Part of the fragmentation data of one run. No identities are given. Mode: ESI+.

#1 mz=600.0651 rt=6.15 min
VS (50-100%): m/z 102.0591 124.0693 133.0751 180.0865
S (15-50%): m/z 146.0818 155.0853 177.0967
M (4-15%): m/z 89.0504 111.0637 117.0812 131.0560 134.0776 144.0655 166.0753 168.0875 175.0786 178.0974 181.0892 188.0879 190.1016 221.1177 265.1458 283.1507 285.0999 287.1187 293.1594 297.1047 301.1269 303.1494 305.1615 315.1089 345.1487 346.1581 471.2287 472.2211 597.3051

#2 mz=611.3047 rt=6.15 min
VS (50-100%): m/z 180.0868
S (15-50%): m/z 133.0750 177.0968
M (4-15%): m/z 102.0595 124.0700 146.0811 155.0857 181.0900 303.1442 305.1606

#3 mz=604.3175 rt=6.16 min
VS (50-100%): m/z 133.0747 180.0870
S (15-50%): m/z 102.0598 124.0707 146.0795 177.0966 299.1134 301.1297 303.1072 303.1460 462.1617 464.1780
M (4-15%): m/z 138.0796 144.0635 155.0863 166.0756 168.0890 181.0908 221.1157 243.0941 285.0995 289.1245 297.0963 304.1392 305.1287 419.1779 421.2024 437.1994 453.1954 463.1732 465.1868 482.1843 525.2436 587.2407 588.2462 589.2547

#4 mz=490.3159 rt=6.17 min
VS (50-100%): m/z 273.2002 430.2986
S (15-50%): m/z 161.1204 255.1906 383.2648 412.2890 431.3015 490.3156
M (4-15%): m/z 121.0552 147.1047 161.0828 165.0774 178.1078 256.1934 274.2031 384.2678 413.2902 432.3047 472.3047 473.3090

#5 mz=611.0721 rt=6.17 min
VS (50-100%): m/z 180.0875
S (15-50%): m/z 133.0748
M (4-15%): m/z 102.0599 124.0699 144.0646 146.0816 155.0851 177.0978 181.0911 303.1462 305.1586 319.1400

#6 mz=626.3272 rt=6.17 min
VS (50-100%): m/z 133.0756 177.0978
S (15-50%): m/z 102.0600 124.0703 144.0647 146.0827 166.0758 180.0877
M (4-15%): m/z 111.0637 117.0809 131.0574 134.0773 155.0853 168.0930 175.0819 178.1017 188.0882 190.1032 210.1011 221.1205 232.1110 305.1343 345.1505 347.1298 349.1566 373.1871 377.1385 393.1758 437.2023 468.2094 481.2268 498.2606 502.2149 525.2466 569.2653 613.2928

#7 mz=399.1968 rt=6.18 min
VS (50-100%): m/z 168.0884 272.1059
S (15-50%): m/z 107.0413 108.0717 150.0795 293.1630
M (4-15%): m/z 108.0454 126.0833 166.0719 169.0923 214.1055 233.1471 257.0819 273.1089 274.1217 275.1531

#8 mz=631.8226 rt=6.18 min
VS (50-100%): m/z 133.0753 177.0981
S (15-50%): m/z 102.0598 124.0706 144.0653 146.0818 155.0862
M (4-15%): m/z 117.0819 131.0564 134.0784 166.0764 168.0936 175.0826 180.0881 188.0880 199.1087 210.0970 221.1205 232.1075 265.1425

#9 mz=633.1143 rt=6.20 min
VS (50-100%): m/z 102.0650 133.0824 177.1060
S (15-50%): m/z 124.0770 146.0897 155.0934
M (4-15%): m/z 111.0695 115.0734 117.0871 131.0657 134.0856 144.0720 159.0981 166.0841 168.1011 175.0904 178.1084 180.0955 199.1201 221.1324

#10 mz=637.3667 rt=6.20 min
VS (50-100%): m/z 133.0820 177.1064
S (15-50%): m/z 102.0652 124.0769 144.0721 146.0900 166.0844 180.0955 221.1320
M (4-15%): m/z 111.0709 113.0569 115.0736 117.0871 131.0652 134.0874 155.0946 168.0994 175.0888 178.1084 188.0979 190.1144 199.1194 210.1108 265.1542 275.1712 276.1498 291.1603 293.1781 303.1624 345.0480 345.1362 347.1482 393.1977 437.2246 481.2517 525.2781

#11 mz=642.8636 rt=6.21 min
VS (50-100%): m/z 133.0818 177.1061
S (15-50%): m/z 102.0647 124.0772 146.0890 155.0944 166.0831
M (4-15%): m/z 111.0702 131.0653 134.0861 144.0726 159.0953 168.0989 175.0905 180.0963 188.0973 190.1155 210.1081 221.1310 273.1537 275.1670 291.1613 293.1772 303.1634 331.1593 432.2042 481.2511 500.2281

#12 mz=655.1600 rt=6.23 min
VS (50-100%): m/z 133.0900 177.1170
S (15-50%): m/z 102.0710 124.0847 146.0979 155.1035
M (4-15%): m/z 117.0942 131.0733 134.0925 144.0808 166.0944 168.1109 175.1012 178.1195 180.1059 188.1075 190.1238 221.1445

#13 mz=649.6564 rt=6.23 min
VS (50-100%): m/z 133.0895 177.1173
S (15-50%): m/z 102.0711 124.0842 144.0802 146.0972 166.0945 168.1109 221.1427
M (4-15%): m/z 117.0949 120.0836 122.0683 131.0698 155.1035 164.0999 169.1095 175.1021 180.1069 188.1077 190.1219 199.1298 210.1239 232.1301 243.1258 265.1750 305.1641 331.1722 345.1555 349.1910 421.2184 437.2475 481.2786 525.3070 527.1918 567.3238 613.3586

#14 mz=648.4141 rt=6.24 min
VS (50-100%): m/z 102.0712 133.0897 177.1172
S (15-50%): m/z 111.0770 124.0839 144.0801 146.0982 166.0950 180.1086 221.1458
M (4-15%): m/z 115.0793 117.0949 134.0932 137.0657 149.0882 155.1040 156.1066 168.1086 175.0964 178.1200 181.1114 188.1092 196.0953 199.1307 210.1207 235.7981 305.1653 331.1835 349.1973 419.2051 421.2211 437.2509 470.2854 481.2692 525.3016 569.3287

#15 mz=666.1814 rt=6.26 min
VS (50-100%): m/z 133.0921
S (15-50%): m/z 102.0727 124.0859 146.0997 177.1197
M (4-15%): m/z 111.0771 117.0968 131.0747 134.0951 144.0835 155.1059 166.0966 168.1143 175.1035 178.1228 188.1105 199.1330 221.1474

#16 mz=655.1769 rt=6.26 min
VS (50-100%): m/z 133.0922 177.1199
S (15-50%): m/z 102.0716 124.0860 146.1002 155.1046 180.1091
M (4-15%): m/z 111.0786 115.0819 117.0957 131.0752 134.0972 142.0936 144.0841 159.1097 164.1127 166.0955 168.1126 175.1016 182.0670 188.1112 199.1364 221.1492 291.1789 298.1832 309.1958 345.1185 347.1812 349.1883 359.0890 391.2060 466.2577 482.2433 502.2737 510.1879 607.3506

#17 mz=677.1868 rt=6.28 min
VS (50-100%): m/z 102.0720 133.0912 177.1185
S (15-50%): m/z 124.0857 146.0989 155.1042
M (4-15%): m/z 111.0761 117.0955 131.0753 134.0944 144.0821 166.0956 168.1128 175.1035 178.1233 180.1079 188.1091 199.1326 206.0875 221.1464 519.2546

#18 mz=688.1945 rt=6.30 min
VS (50-100%): m/z 133.0915 177.1192
S (15-50%): m/z 102.0721 124.0859 146.0995 155.1042
M (4-15%): m/z 111.0773 113.0637 115.0802 117.0959 131.0750 134.0940 144.0835 166.0947 168.1127 175.1028 178.1234 180.1090 199.1345 221.1459

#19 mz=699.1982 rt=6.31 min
VS (50-100%): m/z 133.0915 177.1191
S (15-50%): m/z 102.0720 124.0861 146.0995 155.1050
M (4-15%): m/z 111.0774 117.0956 131.0753 134.0954 144.0830 166.0951 168.1136 175.1032 178.1229 199.1319 221.1467 265.1740

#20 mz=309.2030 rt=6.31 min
VS (50-100%): m/z 180.1108
S (15-50%): m/z 121.0908 138.0978 160.0919 162.0968 166.0947
M (4-15%): m/z 106.0750 108.0862 111.1029 120.0866 124.0763 126.0948 128.0533 136.0789 143.0892 155.0854 161.1004 163.0785 168.1088 171.0879 182.1248 183.1295 188.0880 189.0611 189.1362 193.0590 194.0642 199.0783 203.0811 203.1109 206.1025 211.0614 231.1100 235.1039 251.2318 259.1067

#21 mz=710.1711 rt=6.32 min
VS (50-100%): m/z 133.0846
S (15-50%): m/z 102.0668 124.0796 146.0917 155.0967 177.1097
M (4-15%): m/z 113.0588 117.0893 131.0682 134.0877 144.0760 166.0874 168.1048 175.0939 178.1139 180.0989 188.1011 199.1217 221.1354

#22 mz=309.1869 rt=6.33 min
VS (50-100%): m/z 180.0978
S (15-50%): m/z 108.0794 119.0862 122.0915 123.0403 137.0923 142.0787 156.0775 157.0624 168.0975 177.0491 181.0973 181.1429 182.1165 197.0762 200.0809 217.0833 221.0730 231.0995 235.1005 259.0883
M (4-15%): m/z 62.9626 67.0519 105.0706 121.0267 131.0511 146.0669 151.0991 154.0602 161.0987 169.0638 173.0578 182.0736 216.0708 220.0814 278.1017

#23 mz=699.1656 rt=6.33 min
VS (50-100%): m/z 102.0667 124.0796 133.0842 177.1088
S (15-50%): m/z 144.0750 146.0911 155.0969 168.1042 221.1355
M (4-15%): m/z 111.0708 113.0584 117.0919 131.0672 134.0889 142.0908 159.0995 166.0873 175.0957 178.1122 180.0996 188.0986 190.1170 199.1221 219.1191 265.1614 283.1707 391.1868

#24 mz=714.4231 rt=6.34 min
VS (50-100%): m/z 133.0844 177.1098
S (15-50%): m/z 102.0672 124.0796 144.0749 146.0919 166.0876 221.1346
M (4-15%): m/z 113.0581 117.0907 131.0683 134.0869 155.0962 168.1043 175.0922 178.1111 180.0991 188.0992 190.1160 199.1225 210.1140 393.2007 437.2293 481.2628 525.2808

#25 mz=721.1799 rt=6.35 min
VS (50-100%): m/z 133.0849 177.1105
S (15-50%): m/z 102.0670 124.0797 146.0926 155.0979
M (4-15%): m/z 111.0710 113.0591 117.0903 131.0686 134.0876 144.0749 166.0876 168.1047 175.0936 178.1142 199.1231 221.1367

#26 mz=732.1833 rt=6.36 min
VS (50-100%): m/z 133.0848 177.1105
S (15-50%): m/z 102.0673 124.0798 144.0749 146.0921 155.0969
M (4-15%): m/z 111.0717 113.0582 117.0904 131.0687 134.0877 159.0999 166.0876 168.1042 175.0940 178.1134 188.1014 199.1221 210.1133 221.1360 265.1611

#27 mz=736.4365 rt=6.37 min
VS (50-100%): m/z 133.0848 177.1104
S (15-50%): m/z 102.0668 124.0795 144.0756 146.0919 155.0981 166.0883 221.1350
M (4-15%): m/z 113.0577 117.0901 131.0680 134.0882 168.1056 175.0953 178.1124 180.0990 188.1015 190.1183 199.1226 210.1134 265.1609 393.2047 481.2587

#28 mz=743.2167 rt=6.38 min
VS (50-100%): m/z 133.0892
S (15-50%): m/z 102.0704 124.0840 146.0968 155.1022 177.1158
M (4-15%): m/z 117.0932 131.0724 134.0927 144.0794 166.0918 168.1107 175.0999 178.1185 188.1071 190.1244 199.1286 221.1434

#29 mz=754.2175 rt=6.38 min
VS (50-100%): m/z 133.0891 177.1159
S (15-50%): m/z 102.0703 124.0833 146.0969 155.1022
M (4-15%): m/z 113.0622 117.0943 131.0717 134.0920 144.0800 166.0934 168.1100 175.0992 188.1077 199.1303 210.1207 221.1433

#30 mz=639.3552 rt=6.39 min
VS (50-100%): m/z 180.1059
S (15-50%): m/z 347.1687
M (4-15%): m/z 168.0692 181.1081 305.1920 348.1706 470.2757

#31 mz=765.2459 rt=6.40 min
VS (50-100%): m/z 133.0923 177.1198
S (15-50%): m/z 102.0726 124.0865 146.0998 155.1059
M (4-15%): m/z 113.0652 117.0959 131.0751 134.0950 144.0834 166.0963 168.1147 175.1036 178.1227 188.1109 190.1278 199.1336 221.1478 265.1763

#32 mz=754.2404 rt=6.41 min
VS (50-100%): m/z 133.0919 177.1201
S (15-50%): m/z 102.0725 124.0862 146.0994 155.1057
M (4-15%): m/z 111.0774 113.0644 115.0811 117.0960 131.0757 134.0961 144.0824 166.0979 168.1140 175.1027 180.1094 190.1263 199.1349 221.1450 309.2056

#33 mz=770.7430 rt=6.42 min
VS (50-100%): m/z 133.0920 177.1198
S (15-50%): m/z 102.0725 124.0862 144.0826 146.1000 155.1048 166.0967 221.1476
M (4-15%): m/z 113.0656 117.0973 131.0750 134.0955 159.1075 168.1137 175.1030 180.1121 188.1113 190.1275 199.1025 199.1326 210.1244 219.1303 243.1611 265.1753 437.2558 481.2861 525.3104

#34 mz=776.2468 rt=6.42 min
VS (50-100%): m/z 133.0923 177.1200
S (15-50%): m/z 102.0724 124.0866 146.1003 155.1059
M (4-15%): m/z 113.0647 117.0974 131.0759 134.0953 144.0827 159.1085 166.0972 168.1131 175.1034 178.1238 188.1109 190.1272 199.1334 221.1472 265.1765

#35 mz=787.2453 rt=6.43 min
VS (50-100%): m/z 133.0896 177.1168
S (15-50%): m/z 102.0707 124.0842 146.0974 155.1026
M (4-15%): m/z 113.0624 117.0942 131.0732 134.0934 144.0795 166.0939 168.1106 175.1006 178.1201 188.1076 190.1254 199.1304 221.1432 265.1713

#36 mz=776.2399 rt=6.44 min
VS (50-100%): m/z 102.0706 133.0894 177.1166
S (15-50%): m/z 124.0842 146.0968 155.1036
M (4-15%): m/z 111.0765 113.0618 115.0789 117.0942 131.0727 134.0936 144.0804 166.0928 168.1092 175.1004 178.1209 188.1069 190.1244 199.1292 221.1431

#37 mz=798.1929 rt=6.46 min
VS (50-100%): m/z 133.0793 177.1033
S (15-50%): m/z 102.0627 124.0748 146.0856 155.0906
M (4-15%): m/z 111.0669 117.0859 131.0631 134.0838 144.0686 166.0816 168.0985 175.0862 178.1056 188.0952 190.1095 199.1160 221.1268

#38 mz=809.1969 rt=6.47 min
VS (50-100%): m/z 133.0795 177.1032
S (15-50%): m/z 102.0631 124.0745 146.0865 155.0908
M (4-15%): m/z 113.0548 117.0855 131.0638 134.0826 144.0692 166.0805 168.0982 175.0869 178.1066 188.0937 190.1101 199.1150 221.1278

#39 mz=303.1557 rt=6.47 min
VS (50-100%): m/z 243.1368
S (15-50%): m/z 166.0774 215.1066 244.1411 303.1550
M (4-15%): m/z 108.0766 112.0690 120.0744 123.0372 124.0702 148.0684 150.0839 174.0816 180.0921 213.0925 214.0979 215.1435 226.1103 227.1096 228.1144 229.1215 230.1288 231.1319 267.1353 274.1195

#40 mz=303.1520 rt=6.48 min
VS (50-100%): m/z 243.1343
S (15-50%): m/z 215.1048 244.1368 303.1530
M (4-15%): m/z 120.0729 124.0691 148.0680 150.0821 166.0762 180.0919 187.1093 198.1147 199.0753 202.1103 213.0897 214.0972 215.1416 226.1082 227.1047 228.1118 229.1195 230.1258 231.1339 240.1217 274.1128 288.1271

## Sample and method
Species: Homo sapiens
MS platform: maXis
Study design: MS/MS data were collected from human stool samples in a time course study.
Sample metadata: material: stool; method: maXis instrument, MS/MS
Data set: Human Stool Study from Human Stool
